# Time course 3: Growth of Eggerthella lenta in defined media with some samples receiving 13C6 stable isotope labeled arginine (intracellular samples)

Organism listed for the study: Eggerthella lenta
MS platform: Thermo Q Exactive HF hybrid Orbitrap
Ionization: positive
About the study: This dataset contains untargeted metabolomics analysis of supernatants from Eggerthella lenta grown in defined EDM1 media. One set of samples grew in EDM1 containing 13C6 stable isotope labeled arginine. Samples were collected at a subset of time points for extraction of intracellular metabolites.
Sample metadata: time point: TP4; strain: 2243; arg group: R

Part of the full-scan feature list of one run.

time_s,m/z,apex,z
555,214.071,3.8e5,-
555,174.124,3.2e5,-
555,215.105,9.0e4,-
555,214.053,7.8e4,-
555,159.027,5.3e4,-
555,269.027,4.6e4,-
555,116.011,4.6e4,-
555,60.045,3.2e5,-
555,101.079,1.3e5,-
555,193.930,9.1e4,-
555,130.159,6.3e4,-
555,214.039,5.7e4,-
555,214.135,5.0e4,-
556,120.966,1.2e5,-
556,228.105,7.2e4,-
556,105.954,6.3e4,-
556,195.123,5.0e4,-
556,419.316,8.3e4,-
556,158.019,5.3e4,-
557,95.049,3.0e5,-
557,231.103,8.0e4,-
558,72.081,6.8e5,-
558,70.065,2.4e5,-
558,86.060,1.2e5,-
558,89.060,6.3e4,-
558,198.181,2.0e5,-
558,446.835,1.5e5,-
558,103.956,1.3e5,-
558,106.050,8.0e4,-
558,213.207,7.4e4,-
558,157.097,4.3e4,-
558,227.220,4.2e4,-
559,196.161,2.0e5,-
559,216.081,1.2e5,1
559,215.105,9.4e4,-
559,218.944,6.0e4,-
559,448.836,4.6e4,-
560,60.045,3.5e5,-
560,204.086,5.2e4,-
561,333.188,3.3e5,-
561,121.966,8.2e4,-
561,196.184,7.5e4,-
561,214.129,6.6e4,-
561,195.124,5.2e4,-
561,198.085,4.5e4,-
562,118.069,5.5e4,-
562,216.073,5.1e4,-
563,198.177,2.3e5,-
563,405.951,5.6e4,-
563,196.223,4.7e4,-
563,343.063,4.6e4,-
563,178.059,2.1e5,-
563,214.119,1.2e5,-
563,291.907,1.1e5,-
563,132.104,5.8e4,-
563,123.964,4.3e4,-
564,95.049,3.2e5,-
565,157.074,2.4e5,-
565,95.060,1.0e5,-
565,93.045,5.5e4,-
565,82.053,5.0e4,-
565,70.065,4.8e5,-
565,214.116,1.2e5,-
565,159.027,7.1e4,-
565,567.167,6.1e4,-
565,159.121,5.9e4,-
566,157.109,2.5e5,-
566,181.139,2.0e5,-
566,124.087,1.5e5,-
566,74.024,8.7e4,-
566,87.079,7.7e4,-
566,73.064,5.5e4,-
566,174.470,3.8e5,-
566,175.772,3.8e5,-
566,213.213,1.9e5,-
566,447.208,1.7e5,-
566,114.103,1.3e5,-
566,621.319,1.0e5,-
566,182.190,5.4e4,-
567,172.153,8.3e4,-
567,584.358,6.2e4,-
567,469.190,4.9e4,-
568,87.092,6.1e5,-
568,60.045,4.5e5,-
568,214.112,2.7e5,-
568,84.081,1.0e5,-
568,60.056,1.0e5,-
568,131.129,8.8e4,-
568,606.370,6.8e4,-
568,112.087,2.4e5,-
568,85.076,1.4e5,-
568,175.209,8.2e4,-
568,196.220,7.4e4,-
568,90.091,4.6e4,-
568,141.102,4.2e4,-
569,214.074,5.9e5,-
569,214.146,3.4e5,-
569,197.101,2.7e5,-
569,198.177,2.5e5,-
569,295.078,2.1e5,-
